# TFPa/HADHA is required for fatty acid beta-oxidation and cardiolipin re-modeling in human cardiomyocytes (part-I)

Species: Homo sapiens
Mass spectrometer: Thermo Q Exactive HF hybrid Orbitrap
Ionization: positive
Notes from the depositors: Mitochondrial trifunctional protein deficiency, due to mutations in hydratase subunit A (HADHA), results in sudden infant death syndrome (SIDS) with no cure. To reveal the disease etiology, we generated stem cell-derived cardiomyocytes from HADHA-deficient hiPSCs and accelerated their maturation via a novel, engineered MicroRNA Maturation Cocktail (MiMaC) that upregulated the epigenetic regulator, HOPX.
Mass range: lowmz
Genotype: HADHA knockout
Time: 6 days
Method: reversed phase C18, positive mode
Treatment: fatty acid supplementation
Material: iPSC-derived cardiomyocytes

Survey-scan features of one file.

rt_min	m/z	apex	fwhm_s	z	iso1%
12.55	279.1358	2.4e5	10	-	-
12.56	210.0841	4.7e5	17	-	-
12.56	501.4084	2.1e5	6	-	-
12.57	132.1383	1.3e6	3	-	-
12.57	301.1946	4.9e5	39	-	-
12.57	130.1537	3.8e5	8	-	-
12.57	282.2793	1.8e5	7	-	-
12.57	201.0582	2.6e5	9	-	-
12.57	282.1676	2.2e5	3	-	-
12.58	198.8624	1.9e5	4	-	-
12.58	142.9964	2.1e5	6	-	-
12.58	217.9694	2.1e5	6	-	-
12.58	184.9857	1.8e5	3	-	-
12.59	159.0111	1.8e6	67	1	6
12.59	335.8689	2.5e5	6	-	-
12.59	494.4109	1.9e5	5	-	-
12.60	132.1657	2.8e5	5	-	-
12.60	258.8181	2.0e5	4	-	-
12.61	130.1613	1.0e6	6	-	-
12.62	130.1664	2.1e5	7	-	-
12.63	256.8206	4.0e5	14	-	-
12.64	277.9105	6.3e5	17	-	-
12.64	281.8428	2.1e5	3	-	-
12.65	145.1781	2.0e5	3	-	-
12.66	213.2298	3.0e5	4	-	-
12.66	214.1461	2.1e5	10	-	-
12.67	323.1966	1.2e6	21	1	16
12.67	139.1230	8.1e5	40	-	-
12.67	435.3218	7.3e5	2	1	34
12.67	125.1074	6.8e5	5	-	-
12.67	371.2403	4.5e5	4	-	-
12.67	750.5578	3.1e5	13	-	-
12.67	208.8912	2.8e5	4	-	-
12.67	345.8975	2.5e5	12	-	-
12.67	403.8563	2.0e5	2	-	-
12.67	764.5743	1.8e5	1	-	-
12.68	156.1132	2.1e6	14	1	8
12.68	132.1383	1.6e6	4	-	-
12.68	579.2928	3.5e5	5	-	-
12.68	206.8940	2.8e5	3	-	-
12.68	537.3946	2.2e5	2	-	-
12.68	691.4178	2.1e5	2	-	-
12.68	216.9226	2.0e6	3	-	-
12.68	218.9198	6.4e5	3	-	-
12.68	410.8562	4.4e5	2	-	-
12.68	342.8689	3.6e5	2	-	-
12.68	478.8437	3.1e5	2	-	-
12.68	546.8307	2.7e5	2	-	-
12.68	217.1048	2.5e5	3	-	-
12.68	412.8532	2.5e5	2	-	-
12.68	344.8657	2.4e5	2	-	-
12.68	243.9417	2.4e5	4	-	-
12.68	480.8408	1.8e5	2	-	-
12.69	317.1150	2.2e6	3	1	17
12.69	430.9138	1.8e6	2	-	-
12.69	247.1666	1.7e6	4	1	14
12.69	362.9263	1.6e6	2	-	-
12.69	498.9013	9.7e5	1	-	-
12.69	178.0950	7.6e5	3	-	-
12.69	294.9390	7.6e5	2	-	-
12.69	352.8975	7.4e5	2	-	-
12.69	420.8848	7.3e5	2	-	-
12.69	158.9641	7.1e5	3	-	-
12.69	429.2402	6.3e5	2	1	24
12.69	488.8723	6.1e5	2	-	-
12.69	556.8600	4.4e5	2	-	-
12.69	472.9019	3.2e5	4	-	-
12.69	242.9257	2.9e5	1	-	-
12.69	422.8818	2.8e5	2	-	-
12.69	540.8892	2.6e5	1	-	-
12.69	354.8947	2.6e5	2	-	-
12.69	284.9102	2.2e5	3	-	-
12.69	490.8694	2.1e5	2	-	-
12.70	156.1132	2.0e6	6	1	8
12.70	258.0976	7.7e5	4	-	-
12.70	140.0682	2.6e5	9	-	-
12.70	185.1150	2.4e5	9	-	-
12.70	258.1155	2.1e5	3	-	-
12.70	370.2464	1.9e5	2	-	-
12.70	218.1516	1.9e5	2	-	-
12.71	300.1446	1.5e6	5	-	-
12.71	187.0576	1.2e6	3	1	11
12.71	242.1206	1.2e6	3	1	15
12.71	252.0456	4.3e5	8	-	-
12.71	420.9682	4.1e5	2	-	-
12.71	488.9556	2.8e5	2	-	-
12.71	410.9394	1.8e5	2	-	-
12.71	218.1207	1.8e5	3	-	-
12.71	198.9566	9.3e5	2	-	-
12.71	284.9934	8.4e5	2	-	-
12.71	258.1499	3.4e5	4	-	-
12.71	352.9809	2.7e5	2	-	-
12.71	146.1652	2.5e5	2	-	-
12.71	160.1808	2.0e5	2	-	-
12.71	188.9279	1.9e5	3	-	-
12.72	128.9535	1.4e6	2	-	-
12.72	164.9205	6.5e5	4	-	-
12.72	264.9283	4.6e5	3	-	-
12.72	332.9157	2.1e5	3	-	-
12.73	189.0733	2.4e5	6	-	-
12.74	352.8975	3.9e5	5	-	-
12.74	498.9011	2.1e5	3	-	-
12.74	214.1053	4.4e5	7	-	-
12.74	214.0705	3.9e5	2	-	-
12.74	420.8849	3.1e5	4	-	-
12.74	214.1128	2.0e5	11	-	-
12.76	214.1018	9.2e5	14	-	-
12.76	164.9300	1.8e5	8	-	-
12.77	198.1767	2.4e5	10	-	-
12.83	356.9094	2.0e5	8	-	-
12.85	135.0838	2.2e5	3	-	-
12.89	125.9863	2.3e5	5	-	-
12.96	131.1628	5.4e5	2	-	-
